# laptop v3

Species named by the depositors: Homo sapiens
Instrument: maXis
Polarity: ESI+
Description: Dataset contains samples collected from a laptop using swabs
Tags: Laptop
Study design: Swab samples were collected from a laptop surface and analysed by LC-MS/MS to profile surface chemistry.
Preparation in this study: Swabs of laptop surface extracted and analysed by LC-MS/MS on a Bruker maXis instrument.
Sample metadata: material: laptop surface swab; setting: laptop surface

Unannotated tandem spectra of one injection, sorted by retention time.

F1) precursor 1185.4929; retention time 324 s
# strong (>50%)
1185.4999
# medium (15-50%)
133.1003 / 285.1716 / 383.2393 / 520.3415 / 717.3927 / 1065.4534 / 1125.4749
# weak (<15%)
69.9411 / 129.0672 / 145.0921 / 149.0961 / 175.1505 / 213.1091 / 258.1409 / 367.2150 / 391.2400 / 443.2648 / 503.2815 / 521.3547 / 535.2734 / 598.4921 / 602.3365 / 639.3792 / 699.4235 / 945.4140 / 1067.4252 / 1126.5029

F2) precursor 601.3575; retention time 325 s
# strong (>50%)
125.0961 / 157.1024 / 171.1037 / 185.1229 / 194.0065 / 227.1309 / 397.2230 / 413.2568 / 598.3398 / 599.3539 / 601.3595
# medium (15-50%)
107.0898 / 126.1054 / 176.1174 / 187.1141 / 191.0762 / 193.1332 / 211.0784 / 217.1043 / 228.1310 / 291.1559 / 291.1822 / 337.1075 / 349.2062 / 415.2243 / 501.3134 / 541.3768 / 599.2652

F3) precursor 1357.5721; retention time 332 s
# strong (>50%)
1357.5623
# medium (15-50%)
217.1190 / 219.1131 / 281.1491 / 697.4308 / 739.3951 / 853.4075 / 1237.5175 / 1238.5405 / 1297.5514 / 1298.5377 / 1299.5560
# weak (<15%)
66.9927 / 129.0671 / 131.0901 / 173.1063 / 211.1389 / 284.1278 / 302.0976 / 310.2147 / 322.1976 / 323.1714 / 367.2079 / 373.2216 / 497.2490 / 531.2872 / 548.3486 / 552.3231

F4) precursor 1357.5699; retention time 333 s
# strong (>50%)
1357.5699
# medium (15-50%)
405.1998 / 518.3076 / 667.4187 / 1297.5428 / 1298.5573 / 1299.5482
# weak (<15%)
51.9387 / 133.1015 / 135.0841 / 163.0738 / 169.1036 / 194.1090 / 283.1505 / 308.1524 / 389.2920 / 495.2650 / 615.3542 / 666.3631 / 684.3560 / 684.4189 / 701.3598 / 709.4214 / 725.4066 / 903.0762 / 1237.5328 / 1238.5194 / 1239.5576

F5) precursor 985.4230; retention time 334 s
# strong (>50%)
985.4260
# medium (15-50%)
119.0931 / 125.0945 / 137.0907 / 141.0607 / 143.0682 / 147.1193 / 184.0696 / 239.0898 / 275.1747 / 339.6980 / 357.1569 / 363.2276 / 363.2660 / 423.2538 / 459.2495 / 484.2804 / 496.3341 / 521.2667 / 591.3565 / 685.3345 / 686.3051 / 698.4452 / 805.3695 / 865.3898 / 925.4127 / 926.4124 / 982.5372

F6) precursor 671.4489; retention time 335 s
# strong (>50%)
671.4473
# medium (15-50%)
669.4276
# weak (<15%)
121.1044 / 133.0626 / 133.0993 / 171.1179 / 177.1281 / 189.1206 / 191.1054 / 211.0939 / 225.1365 / 227.1322 / 231.1697 / 251.1313 / 275.1400 / 301.2164 / 315.2138 / 325.2240 / 331.1857 / 395.2748 / 437.2987 / 443.2893 / 485.3393 / 502.2860 / 552.8481 / 668.3647 / 668.4019 / 669.3463

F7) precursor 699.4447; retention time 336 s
# strong (>50%)
699.4367
# medium (15-50%)
133.1048 / 149.0965 / 195.1064 / 227.1284 / 696.4176 / 697.4249
# weak (<15%)
137.0650 / 161.0959 / 161.1320 / 213.1112 / 247.0958 / 281.2164 / 291.1961 / 311.1546 / 337.1703 / 339.2228 / 357.1584 / 365.1568 / 395.2903 / 459.2430 / 511.3275 / 512.3521 / 513.3358 / 545.2575 / 553.3527 / 679.4009 / 679.4489

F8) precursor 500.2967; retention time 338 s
# strong (>50%)
184.0745 / 500.3006
# medium (15-50%)
47.9580 / 104.1068 / 109.0654 / 125.0940 / 157.0867 / 171.1163 / 186.0716 / 189.1630 / 204.0550 / 225.0939 / 233.9809 / 236.1332 / 261.1068 / 290.1689 / 293.2096 / 323.2191 / 337.1815 / 347.1905 / 387.2154 / 442.1596 / 484.3562 / 485.3134 / 486.3244 / 497.2880 / 497.3445 / 498.3104

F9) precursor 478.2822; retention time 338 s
# strong (>50%)
478.2811
# medium (15-50%)
107.0830 / 193.0859 / 333.1733 / 333.2023 / 351.2258 / 443.2767 / 475.2767 / 475.3076 / 476.2943
# weak (<15%)
103.1311 / 125.0620 / 137.1058 / 143.1064 / 165.0836 / 167.1056 / 181.0894 / 197.0853 / 201.1229 / 227.1661 / 299.1403 / 309.2042 / 313.2947 / 315.2406 / 319.1562 / 319.2250 / 351.1808 / 447.2377

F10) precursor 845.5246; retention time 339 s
# strong (>50%)
845.5258
# medium (15-50%)
161.0966 / 321.1994 / 843.4720 / 843.5192
# weak (<15%)
72.0439 / 191.1480 / 211.1514 / 227.1266 / 271.1900 / 287.1713 / 328.6657 / 331.1832 / 343.1838 / 400.7329 / 415.2433 / 423.2945 / 463.2771 / 475.2600 / 511.3461 / 545.3659 / 547.3580 / 563.3684 / 581.8078 / 631.3773 / 651.3924 / 807.9928 / 843.4973

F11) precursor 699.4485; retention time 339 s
# strong (>50%)
699.4451
# weak (<15%)
105.0683 / 107.0860 / 117.0725 / 125.1019 / 165.0911 / 171.1072 / 219.0987 / 221.1510 / 231.1694 / 335.1809 / 371.1621 / 387.2078 / 397.2217 / 399.2420 / 405.2717 / 417.2640 / 465.3215 / 477.3020 / 511.3394 / 512.3417 / 526.3859 / 681.3683 / 681.4321 / 695.4630 / 696.4256 / 697.4182 / 697.5706

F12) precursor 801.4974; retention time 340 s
# strong (>50%)
801.4978
# medium (15-50%)
131.0879 / 191.1081 / 245.1456 / 435.2903 / 491.3086 / 535.2850 / 786.4211 / 797.4393 / 799.4163 / 799.4593 / 799.5099
# weak (<15%)
95.0842 / 108.0922 / 170.0847 / 183.1370 / 190.1346 / 193.1213 / 195.1033 / 265.1331 / 318.1556 / 343.1900 / 347.1818 / 349.1911 / 453.2483 / 465.2274 / 506.3192 / 613.3746

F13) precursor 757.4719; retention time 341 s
# strong (>50%)
757.4679
# medium (15-50%)
184.0759 / 321.2418 / 497.3534 / 755.4573
# weak (<15%)
121.0997 / 173.0592 / 199.1020 / 228.2277 / 231.1268 / 239.0997 / 239.2474 / 257.8240 / 274.1844 / 333.1651 / 333.2001 / 347.1780 / 373.1999 / 431.3125 / 457.2883 / 475.2780 / 479.2471 / 498.3526 / 533.3058 / 569.3276 / 753.4443 / 754.4157 / 755.3876

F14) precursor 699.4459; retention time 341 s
# strong (>50%)
699.4440
# weak (<15%)
165.0550 / 181.1055 / 199.0941 / 201.1269 / 211.0947 / 217.2069 / 227.1315 / 265.1508 / 267.1605 / 309.2221 / 334.2911 / 359.2167 / 361.1977 / 361.2815 / 365.1353 / 389.2744 / 416.2592 / 493.3248 / 511.3375 / 512.3423 / 513.3516 / 679.4083 / 681.4293 / 682.4733 / 683.4271 / 696.4079 / 697.4183

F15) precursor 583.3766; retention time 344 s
# strong (>50%)
581.3657 / 583.3761
# medium (15-50%)
233.1533 / 267.1562 / 453.2465 / 467.2533 / 536.3448 / 568.3210 / 580.3506
# weak (<15%)
124.0451 / 142.0563 / 163.1171 / 166.8172 / 191.1105 / 200.0997 / 201.0741 / 233.1169 / 241.1547 / 287.1082 / 313.0787 / 334.2108 / 367.2142 / 375.2869 / 377.2435 / 423.2801 / 471.2580 / 563.3242 / 581.4992

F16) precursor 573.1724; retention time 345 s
# strong (>50%)
573.1733
# weak (<15%)
107.0855 / 121.0972 / 135.0836 / 148.1205 / 149.0594 / 171.1160 / 182.1239 / 191.0869 / 197.0313 / 228.1251 / 230.1147 / 233.0762 / 240.2629 / 241.1528 / 265.2167 / 292.7829 / 295.0738 / 297.1817 / 307.2007 / 331.1893 / 335.2147 / 381.0925 / 385.2344 / 428.1910 / 451.1319 / 457.4914 / 571.3583

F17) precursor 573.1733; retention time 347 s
# strong (>50%)
573.1721
# weak (<15%)
105.0725 / 119.0450 / 143.0837 / 151.1102 / 155.0911 / 159.1184 / 160.1161 / 171.1051 / 183.1156 / 197.1275 / 233.0770 / 267.1933 / 271.1309 / 275.1469 / 293.1819 / 299.1021 / 315.6638 / 357.1998 / 359.1887 / 381.0941 / 385.2362 / 387.1797 / 398.7686 / 417.2598 / 451.1467 / 457.2758 / 459.2566

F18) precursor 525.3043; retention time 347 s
# strong (>50%)
525.3062
# medium (15-50%)
243.1324 / 523.3206 / 523.3640
# weak (<15%)
68.9320 / 95.0834 / 125.1000 / 159.0862 / 161.1419 / 168.0887 / 171.1192 / 173.0410 / 184.0744 / 197.0765 / 199.1477 / 212.1001 / 224.2500 / 225.1188 / 267.1218 / 324.2034 / 325.2640 / 366.1488 / 386.1474 / 401.2981 / 429.2586 / 439.1824 / 509.2815 / 523.6245

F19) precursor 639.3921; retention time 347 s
# strong (>50%)
639.3866
# medium (15-50%)
107.1043 / 109.1019 / 119.0993 / 125.0994 / 133.0968 / 135.1117 / 157.0994 / 167.1104 / 199.1645 / 201.1648 / 253.1566 / 283.1518 / 311.2366 / 327.2053 / 335.2060 / 349.2005 / 375.3069 / 393.3261 / 437.3394 / 463.2736 / 597.3865 / 622.3782 / 636.4135 / 637.3690 / 637.4227
# weak (<15%)
265.1848 / 465.2899

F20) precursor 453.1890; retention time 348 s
# strong (>50%)
453.1893
# medium (15-50%)
105.0732 / 106.0449 / 107.0836 / 125.0016 / 133.0658 / 145.1039 / 157.1008 / 161.1392 / 163.0658 / 175.1161 / 176.0568 / 195.0021 / 253.0003 / 267.1150 / 269.1664 / 273.1086 / 293.2293 / 293.9993 / 305.1605 / 318.6700 / 331.1469 / 335.2262 / 401.3056
# weak (<15%)
132.0594 / 157.0834 / 211.1390 / 277.2152

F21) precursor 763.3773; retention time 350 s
# strong (>50%)
421.2322
# medium (15-50%)
321.1432 / 422.2340
# weak (<15%)
105.0315 / 146.9813 / 203.0435 / 221.0554 / 227.1279 / 322.1465 / 365.1337 / 366.1372 / 423.2395

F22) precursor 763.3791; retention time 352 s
# strong (>50%)
421.2325
# medium (15-50%)
321.1493 / 365.1346 / 422.2373
# weak (<15%)
95.0851 / 141.0867 / 146.9840 / 151.1147 / 171.1051 / 184.0773 / 193.1176 / 211.0930 / 219.1157 / 221.0597 / 221.1232 / 243.0904 / 322.1346 / 417.2631 / 420.2865 / 421.2994 / 423.2761 / 536.3492 / 577.3648 / 607.3362 / 749.4908 / 760.4871 / 761.4194 / 761.4954

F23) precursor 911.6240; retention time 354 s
# strong (>50%)
911.6206
# medium (15-50%)
133.1009 / 215.1442 / 227.1351 / 275.2070 / 365.1353 / 367.2523 / 509.2445 / 515.3339 / 565.3265 / 570.3422 / 909.4763 / 909.5425
# weak (<15%)
107.0505 / 123.0747 / 227.1622 / 269.1367 / 273.1839 / 353.1684 / 368.1369 / 487.2480 / 567.3574 / 571.3527 / 572.3099 / 736.4177 / 754.9283 / 907.9799 / 909.4215

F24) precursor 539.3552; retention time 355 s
# strong (>50%)
539.3535
# medium (15-50%)
123.1189 / 173.1009 / 277.2416 / 295.2205 / 537.3388
# weak (<15%)
48.0432 / 92.8780 / 109.0639 / 121.0989 / 135.1161 / 148.0844 / 151.1161 / 170.1650 / 189.0940 / 193.1196 / 201.1588 / 210.1092 / 211.1051 / 223.1076 / 225.1647 / 257.1542 / 273.1447 / 283.1129 / 362.1867 / 410.1573 / 437.2462 / 462.1313

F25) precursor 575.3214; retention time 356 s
# strong (>50%)
575.3160
# medium (15-50%)
165.0895 / 209.0765 / 211.1423 / 245.1876 / 259.1511 / 365.1376 / 387.2193 / 391.2073 / 461.2468 / 573.3509
# weak (<15%)
151.1124 / 200.9981 / 209.1102 / 215.1515 / 227.1249 / 231.0722 / 264.1947 / 293.1559 / 293.2190 / 303.1602 / 305.7825 / 313.2606 / 332.1916 / 334.1674 / 366.1390 / 402.2541 / 463.2776

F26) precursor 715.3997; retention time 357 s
# strong (>50%)
455.3766
# medium (15-50%)
107.0844 / 121.0995 / 123.1112 / 152.1113 / 197.1124 / 199.1346 / 227.1348 / 313.2719 / 359.2135 / 365.1340 / 429.2922 / 456.3716 / 712.4294 / 713.4324
# weak (<15%)
228.1222 / 231.1277 / 239.2348 / 293.1642 / 322.2650 / 334.0872 / 366.1353 / 401.2239 / 533.3096 / 561.3435 / 697.4386 / 713.3713 / 713.5200

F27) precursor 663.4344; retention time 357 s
# strong (>50%)
227.1262 / 365.1382 / 661.3828
# medium (15-50%)
105.0662 / 125.0927 / 163.0721 / 163.1128 / 177.1268 / 184.0724 / 191.1042 / 223.1379 / 225.1526 / 245.1367 / 287.1318 / 289.1866 / 313.2729 / 317.2088 / 319.2012 / 321.2417 / 331.1388 / 349.2024 / 366.1402 / 415.2266 / 477.2803 / 518.3159 / 547.3735 / 660.4335 / 661.4423

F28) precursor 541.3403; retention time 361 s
# strong (>50%)
539.3518 / 541.3446
# medium (15-50%)
261.1082 / 267.1553 / 538.3444
# weak (<15%)
109.0991 / 125.0948 / 155.1081 / 157.8592 / 163.1063 / 185.0902 / 193.1130 / 195.0990 / 227.1271 / 245.1388 / 255.2379 / 262.1124 / 265.1382 / 268.1544 / 277.2149 / 301.1452 / 302.1449 / 335.2194 / 349.2480 / 354.2978 / 357.2495 / 397.2249 / 403.2354

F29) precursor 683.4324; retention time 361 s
# strong (>50%)
683.4331
# medium (15-50%)
184.0759
# weak (<15%)
123.0791 / 133.1033 / 147.0818 / 155.0620 / 243.1200 / 271.1237 / 277.1354 / 291.1521 / 323.1794 / 342.2157 / 347.1796 / 363.2577 / 407.2803 / 427.2153 / 437.2582 / 453.3276 / 497.3191 / 597.3139 / 597.3456 / 598.3259 / 627.3571 / 651.4103 / 667.4157 / 679.4680 / 680.4073 / 681.4102

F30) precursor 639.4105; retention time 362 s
# strong (>50%)
184.0728 / 639.4072
# medium (15-50%)
365.1345
# weak (<15%)
98.9818 / 119.0832 / 124.9980 / 132.9062 / 137.0623 / 163.0717 / 165.0932 / 176.1157 / 185.0753 / 187.1127 / 202.1188 / 215.0891 / 215.1368 / 217.1296 / 309.1694 / 337.2100 / 341.2035 / 363.1825 / 366.1352 / 369.2405 / 467.2707 / 553.3027 / 607.3759 / 637.3789 / 637.4308

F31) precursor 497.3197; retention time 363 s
# strong (>50%)
497.3202
# weak (<15%)
95.0861 / 137.0926 / 148.1231 / 149.1316 / 171.0818 / 171.1001 / 179.1519 / 189.1240 / 204.9102 / 211.0960 / 217.1514 / 221.1496 / 230.1059 / 241.1342 / 269.1597 / 283.2132 / 307.1891 / 319.2204 / 333.2125 / 373.2366 / 417.7387 / 440.3117 / 445.3226 / 463.3447 / 477.3354 / 495.2593 / 495.3161

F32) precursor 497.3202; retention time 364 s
# strong (>50%)
497.3179
# weak (<15%)
123.1210 / 125.0949 / 150.1311 / 163.1493 / 173.1399 / 201.1677 / 205.1320 / 209.1196 / 209.1559 / 225.1137 / 240.1119 / 261.1082 / 270.1585 / 271.2283 / 277.1799 / 293.6784 / 301.1369 / 322.1665 / 331.2163 / 335.2619 / 475.5118 / 489.2706 / 494.3115 / 495.1982 / 495.2636 / 495.3277 / 495.8192

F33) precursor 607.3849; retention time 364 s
# strong (>50%)
607.3807
# medium (15-50%)
605.3622
# weak (<15%)
137.0971 / 165.0930 / 175.1168 / 181.9169 / 195.1267 / 213.1143 / 221.1408 / 234.1166 / 269.1544 / 275.2120 / 306.1716 / 314.2583 / 319.2210 / 331.1892 / 335.1709 / 365.1387 / 379.1456 / 430.1972 / 431.3416 / 436.7965 / 446.2940 / 537.3742 / 563.3492 / 587.3925 / 593.4200 / 604.3923

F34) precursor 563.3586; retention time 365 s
# strong (>50%)
563.3552
# medium (15-50%)
561.3376
# weak (<15%)
149.0558 / 157.0932 / 163.0769 / 200.1413 / 228.1516 / 245.2317 / 250.1462 / 267.1568 / 305.1400 / 313.1799 / 319.2221 / 365.1236 / 365.1982 / 373.2295 / 389.2896 / 419.2458 / 428.2600 / 433.3214 / 497.8247 / 503.2970 / 519.3467 / 543.3184 / 546.4184 / 547.3622 / 548.8539 / 560.3574

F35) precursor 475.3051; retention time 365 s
# strong (>50%)
475.3043
# weak (<15%)
101.9725 / 107.0873 / 109.0739 / 133.0643 / 139.1017 / 147.1079 / 156.1023 / 159.1155 / 161.0982 / 164.1079 / 172.0763 / 175.1338 / 183.1497 / 184.0766 / 207.0642 / 233.1951 / 235.1273 / 245.1321 / 329.7245 / 360.2013 / 362.2404 / 397.3146 / 433.2868 / 436.2473 / 473.2811 / 473.3389 / 473.3465

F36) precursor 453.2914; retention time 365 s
# strong (>50%)
453.2907
# medium (15-50%)
451.2982
# weak (<15%)
76.8870 / 97.0338 / 124.0735 / 133.0847 / 135.1110 / 141.0929 / 145.1009 / 157.0878 / 160.0826 / 179.0954 / 193.1536 / 199.1030 / 223.1009 / 223.1445 / 227.0656 / 245.2348 / 280.1685 / 283.1386 / 305.2496 / 333.1782 / 334.0027 / 341.1672 / 353.2832 / 399.2909 / 411.1511 / 431.2693

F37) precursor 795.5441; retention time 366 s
# strong (>50%)
795.5401
# weak (<15%)
119.0923 / 133.1009 / 157.0730 / 184.0812 / 209.1448 / 210.0049 / 211.1007 / 221.0742 / 227.1288 / 267.1370 / 283.0821 / 289.1442 / 291.2167 / 337.1769 / 406.6842 / 414.2722 / 415.3047 / 495.3102 / 503.2895 / 567.3818 / 569.3635 / 576.2070 / 623.3632 / 660.4289 / 677.4727 / 793.4362 / 793.4969

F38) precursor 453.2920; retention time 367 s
# strong (>50%)
453.2920
# weak (<15%)
95.0842 / 135.1186 / 140.0040 / 147.0743 / 154.9370 / 155.1029 / 175.1182 / 187.1489 / 188.1186 / 193.1538 / 223.1457 / 227.1259 / 264.1568 / 267.1630 / 277.2211 / 282.1962 / 324.1234 / 365.2462 / 381.1946 / 402.2611 / 403.3187 / 411.2201 / 418.3192 / 427.3269 / 432.3400 / 442.7426 / 451.3000

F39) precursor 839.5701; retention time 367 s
# strong (>50%)
839.5692
# weak (<15%)
111.0748 / 122.1081 / 149.1386 / 181.1316 / 184.0734 / 185.0791 / 227.1277 / 228.1579 / 243.1811 / 247.0946 / 251.1204 / 261.1486 / 287.8563 / 347.1362 / 351.2557 / 353.2126 / 443.2258 / 457.2379 / 547.3575 / 558.2677 / 653.2889 / 678.3684 / 723.4431 / 835.4425 / 836.4339 / 837.5001 / 837.5546

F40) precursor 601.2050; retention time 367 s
# strong (>50%)
601.2057
# medium (15-50%)
233.0779 / 381.0950
# weak (<15%)
46.0560 / 85.9927 / 149.0208 / 149.0637 / 149.0961 / 149.1365 / 189.0858 / 193.1626 / 234.0820 / 235.0787 / 261.1091 / 262.1121 / 277.1787 / 282.1514 / 337.2717 / 365.1389 / 382.0922 / 383.1070 / 411.2776 / 479.1691 / 480.1602 / 551.4042 / 564.3786 / 599.3516 / 599.3920

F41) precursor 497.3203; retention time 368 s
# strong (>50%)
497.3194
# weak (<15%)
95.0969 / 119.0839 / 133.0865 / 135.1149 / 155.0959 / 162.8932 / 172.1082 / 176.1491 / 179.9940 / 195.0715 / 209.1221 / 217.1396 / 221.1487 / 239.1242 / 245.1369 / 245.1629 / 259.1063 / 263.2647 / 295.1702 / 321.2451 / 401.9471 / 429.7196 / 445.4004 / 453.2615 / 485.8405 / 495.3192 / 495.5576

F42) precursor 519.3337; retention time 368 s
# strong (>50%)
519.3320
# weak (<15%)
121.0668 / 155.1090 / 181.0894 / 189.0448 / 191.1009 / 209.1418 / 221.1369 / 227.1249 / 245.1355 / 249.1457 / 263.3325 / 267.0824 / 305.2141 / 321.2024 / 324.1671 / 333.1929 / 348.2488 / 357.2687 / 365.3041 / 447.7284 / 461.2401 / 461.2768 / 481.3479 / 505.3489 / 516.3883 / 517.3121 / 517.3728

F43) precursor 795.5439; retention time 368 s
# strong (>50%)
795.5430
# weak (<15%)
119.0492 / 121.1018 / 125.0972 / 129.0851 / 159.1028 / 177.0952 / 183.1112 / 190.8344 / 201.1589 / 212.1317 / 222.0723 / 233.0776 / 233.1140 / 241.1589 / 286.0044 / 335.2103 / 341.2151 / 435.2614 / 443.2334 / 453.2938 / 463.2662 / 477.3399 / 555.2709 / 737.4819 / 792.4303 / 793.4247 / 793.5155

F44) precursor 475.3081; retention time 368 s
# strong (>50%)
475.3064
# weak (<15%)
115.0798 / 133.0868 / 153.1260 / 166.0938 / 177.1111 / 178.0756 / 203.0954 / 219.1365 / 223.1344 / 227.0665 / 231.1448 / 253.2027 / 259.0903 / 279.9134 / 314.1953 / 349.1926 / 376.3589 / 399.7296 / 417.2432 / 417.3151 / 438.2156 / 449.3371 / 472.7994 / 472.8724 / 473.2810 / 473.3199 / 473.3907

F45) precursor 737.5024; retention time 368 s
# strong (>50%)
737.5023
# weak (<15%)
125.0927 / 141.1738 / 159.1186 / 171.0933 / 184.0746 / 187.1053 / 189.1308 / 191.0707 / 211.0885 / 217.1277 / 281.1390 / 293.1373 / 365.1341 / 437.2191 / 476.3257 / 527.8138 / 547.3282 / 553.3514 / 563.3389 / 565.3672 / 683.3513 / 717.4237 / 733.4825 / 734.4474 / 735.4332 / 735.5056 / 735.6092

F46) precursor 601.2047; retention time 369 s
# strong (>50%)
601.2048
# medium (15-50%)
233.0780 / 381.0937 / 479.1658
# weak (<15%)
105.0331 / 111.1190 / 137.0599 / 149.0635 / 153.0954 / 157.0238 / 161.1441 / 175.1107 / 231.1416 / 234.0844 / 261.1111 / 282.2034 / 373.1981 / 381.1432 / 382.0990 / 387.7386 / 421.1238 / 422.1349 / 480.1711 / 481.1763 / 483.2620 / 563.8596 / 599.3391 / 599.3799

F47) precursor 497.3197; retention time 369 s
# strong (>50%)
497.3207
# weak (<15%)
74.9484 / 107.0855 / 118.0856 / 149.0940 / 149.1364 / 169.1573 / 176.1252 / 213.1135 / 217.1451 / 239.1425 / 241.1084 / 249.1623 / 257.1509 / 265.1618 / 279.1485 / 322.1722 / 337.2719 / 355.1780 / 431.2802 / 432.3491 / 439.3191 / 453.2961 / 461.3118 / 479.3698 / 489.3485 / 495.2684 / 495.3552

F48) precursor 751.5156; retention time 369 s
# strong (>50%)
751.5178
# weak (<15%)
111.0750 / 121.0980 / 145.1062 / 171.1021 / 177.0871 / 197.0969 / 227.1301 / 323.1402 / 331.1982 / 341.1959 / 345.1428 / 394.8423 / 432.2498 / 437.2175 / 455.2276 / 481.2664 / 483.3035 / 497.3871 / 509.2715 / 517.3674 / 547.3100 / 560.3332 / 704.4176 / 733.4072 / 747.4273 / 749.4279 / 749.4843

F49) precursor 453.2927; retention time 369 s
# strong (>50%)
453.2927
# weak (<15%)
95.0910 / 102.0652 / 123.0836 / 125.1039 / 144.0828 / 153.0496 / 187.8027 / 191.1777 / 196.0780 / 199.1024 / 201.1689 / 204.9670 / 210.1090 / 221.0776 / 223.1372 / 284.8854 / 290.1826 / 308.2142 / 319.2415 / 339.1841 / 349.7091 / 369.1602 / 389.2358 / 419.3130 / 434.7464 / 451.2336 / 451.3039

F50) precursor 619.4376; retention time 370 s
# strong (>50%)
619.4384
# weak (<15%)
123.0812 / 133.0997 / 151.0781 / 181.0813 / 192.1027 / 201.0741 / 221.1692 / 225.0303 / 227.1220 / 243.1816 / 247.1021 / 319.2245 / 320.2264 / 333.2155 / 336.2132 / 345.1945 / 347.1532 / 351.2614 / 352.1564 / 433.3047 / 543.2687 / 586.3446 / 586.3746 / 605.4029 / 611.2206 / 617.3454 / 617.4089

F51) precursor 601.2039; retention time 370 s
# strong (>50%)
601.2047
# medium (15-50%)
233.0779 / 381.0945 / 479.1653
# weak (<15%)
95.0871 / 97.0634 / 115.1138 / 116.0138 / 149.0594 / 151.0737 / 163.0727 / 165.0214 / 234.0812 / 235.0832 / 257.1125 / 261.1084 / 277.1585 / 331.1894 / 345.8596 / 382.0991 / 387.2648 / 437.1259 / 441.2632 / 479.2233 / 480.1794 / 481.1620 / 570.3848 / 599.3588
